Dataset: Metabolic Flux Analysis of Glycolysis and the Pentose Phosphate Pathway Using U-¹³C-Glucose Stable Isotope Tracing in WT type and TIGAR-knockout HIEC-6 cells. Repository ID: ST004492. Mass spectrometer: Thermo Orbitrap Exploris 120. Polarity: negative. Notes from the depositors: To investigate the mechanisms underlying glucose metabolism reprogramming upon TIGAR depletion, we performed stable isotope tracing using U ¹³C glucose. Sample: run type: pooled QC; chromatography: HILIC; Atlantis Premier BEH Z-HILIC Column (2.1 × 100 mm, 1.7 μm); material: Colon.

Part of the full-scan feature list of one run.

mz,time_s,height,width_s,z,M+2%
129.0193,50,4.8e4,4,-,-
126.9050,50,4.2e4,3,-,-
122.0346,50,2.9e4,3,-,-
84.9906,51,1.5e5,7,-,-
159.1026,51,8.9e4,8,-,-
83.0251,51,7.4e4,8,-,-
92.0128,51,6.3e4,14,-,-
116.0718,51,5.1e4,9,1,-
99.9258,51,1.5e5,8,-,-
109.0156,51,9.8e4,2,-,-
104.0129,52,1.0e5,12,-,-
98.0248,52,5.3e4,4,-,-
109.0408,52,2.7e4,11,-,-
103.0176,52,2.4e4,15,-,-
141.9238,52,1.5e5,7,-,-
112.0153,52,8.4e4,13,-,-
74.0247,52,3.4e4,11,-,-
157.9009,52,2.2e5,2,-,-
146.9084,52,1.0e5,3,-,-
148.9067,52,4.7e4,3,-,-
135.0429,53,1.7e5,3,-,-
132.9003,53,1.2e5,3,-,-
120.0338,54,2.8e4,4,-,-
137.0832,54,2.8e4,5,-,-
141.9238,54,1.4e5,8,-,-
137.0356,54,1.2e5,3,1,-
115.9208,54,4.0e4,16,-,-
105.0710,54,2.6e4,7,-,-
93.0345,54,2.1e4,3,-,-
96.0203,55,1.8e5,2,-,-
121.0156,55,1.5e5,4,-,-
134.0472,55,1.4e5,2,-,-
119.0170,55,9.8e4,5,-,-
144.0316,55,9.1e4,11,-,-
120.0205,55,5.4e4,4,-,-
85.0658,55,2.6e4,9,-,-
84.9906,55,1.5e5,6,-,-
118.0159,55,1.3e5,4,-,-
112.0517,55,1.9e5,5,-,-
104.0128,55,9.7e4,7,-,-
85.0295,55,4.5e4,8,-,-
94.9251,55,3.0e4,28,-,-
80.9651,56,1.2e5,2,-,-
143.1077,56,9.9e4,7,-,-
109.0156,56,9.2e4,11,-,-
95.0251,56,4.7e4,4,-,-
116.9242,56,4.7e4,11,-,-
152.9863,56,3.5e4,3,-,-
77.0145,56,2.5e4,3,-,-
142.0873,56,2.4e4,8,-,-
109.0408,56,2.3e4,17,-,-
96.0203,56,1.9e5,8,-,-
135.0429,56,1.9e5,2,-,-
134.0472,56,1.5e5,6,-,-
94.9806,56,7.0e4,6,-,-
92.0254,56,4.4e4,3,-,-
85.0043,57,2.2e5,8,-,-
126.9051,57,4.4e4,21,-,-
138.0560,58,5.4e4,3,1,-
83.0363,58,3.3e4,3,-,-
80.9168,58,5.5e4,15,-,-
112.9993,58,4.9e4,2,-,-
120.0337,58,3.4e4,5,-,-
122.0612,58,2.9e4,5,-,-
79.0176,59,5.1e4,7,-,-
123.9020,59,4.2e4,6,-,-
92.0254,59,4.1e4,4,-,-
122.0346,59,2.9e4,3,-,-
121.9440,59,2.5e4,30,-,-
78.9189,59,4.9e4,34,-,-
85.0043,60,2.2e5,2,-,-
112.0517,60,2.0e5,8,-,-
84.9906,60,1.4e5,2,-,-
128.0353,60,7.6e4,5,-,-
119.9760,60,6.0e4,2,-,-
89.0244,61,1.1e5,4,-,-
94.9806,61,7.1e4,8,-,-
158.0822,61,1.1e5,9,1,-
114.9493,61,1.0e5,14,-,-
118.9327,61,6.0e4,8,-,-
80.0016,62,1.7e5,9,-,-
118.0411,62,2.7e4,5,-,-
84.9907,62,1.4e5,2,-,-
115.9208,62,3.8e4,14,-,-
115.0764,62,2.4e4,33,-,-
144.8663,63,5.5e4,41,-,-
157.0870,63,2.4e5,12,-,-
112.9993,63,5.3e4,12,-,-
116.0718,63,4.5e4,5,-,-
80.9652,63,3.9e4,4,-,-
132.8679,63,2.9e4,41,-,-
153.9816,64,5.4e4,4,-,-
87.0451,64,4.8e4,12,-,-
85.0043,64,2.3e5,2,-,-
145.0870,64,1.8e5,4,-,-
98.9490,64,7.3e4,3,-,-
98.0248,64,5.1e4,4,-,-
158.0904,64,2.0e4,11,-,-
132.9002,65,1.4e5,14,-,-
104.0128,65,8.8e4,7,-,-
